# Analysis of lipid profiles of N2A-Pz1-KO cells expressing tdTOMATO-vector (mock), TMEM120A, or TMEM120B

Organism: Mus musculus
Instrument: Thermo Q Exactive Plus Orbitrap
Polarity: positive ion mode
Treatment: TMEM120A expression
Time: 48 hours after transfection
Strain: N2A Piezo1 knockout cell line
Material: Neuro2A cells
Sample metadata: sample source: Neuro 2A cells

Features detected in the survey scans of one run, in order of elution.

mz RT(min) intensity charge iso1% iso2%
369.3508 12.84 8.8e4 - - -
608.3914 12.84 8.4e4 - - -
722.5317 12.84 7.8e4 - - -
398.3985 12.84 7.6e4 - - -
804.6095 12.85 1.8e5 - - -
805.6417 12.85 1.1e5 - - -
964.6826 12.85 7.7e4 - - -
719.5679 12.86 1.4e5 1 45 -
931.5266 12.86 1.1e5 - - -
721.2640 12.86 1.1e5 - - -
806.6254 12.86 9.4e4 - - -
411.4300 12.86 9.3e4 - - -
850.6515 12.86 9.2e4 - - -
639.4358 12.86 8.5e4 - - -
469.3643 12.87 2.3e5 1 38 -
765.5349 12.87 1.7e5 - - -
974.6671 12.87 7.6e4 - - -
704.2376 12.87 2.8e5 - - -
651.5334 12.87 2.7e5 - - -
891.2996 12.87 2.1e5 1 37 -
717.9240 12.87 1.6e5 - - -
432.4039 12.87 1.4e5 - - -
988.6829 12.87 1.3e5 - - -
792.6292 12.87 8.6e4 - - -
415.3774 12.87 8.6e4 - - -
407.2826 12.87 7.7e4 - - -
857.5707 12.88 4.2e5 1 25 -
492.4402 12.88 4.1e5 1 32 -
912.6055 12.88 2.2e5 - - -
800.5915 12.88 1.6e5 - - -
698.5552 12.88 1.3e5 - - -
751.5472 12.88 1.2e5 - - -
509.4921 12.88 9.2e4 - - -
833.5717 12.89 7.4e5 - - -
341.3043 12.89 2.9e5 1 31 -
556.4472 12.89 1.1e5 - - -
584.5029 12.89 1.1e5 - - -
776.5179 12.89 1.0e5 - - -
663.4778 12.89 8.6e4 - - -
588.4823 12.90 2.5e5 1 38 -
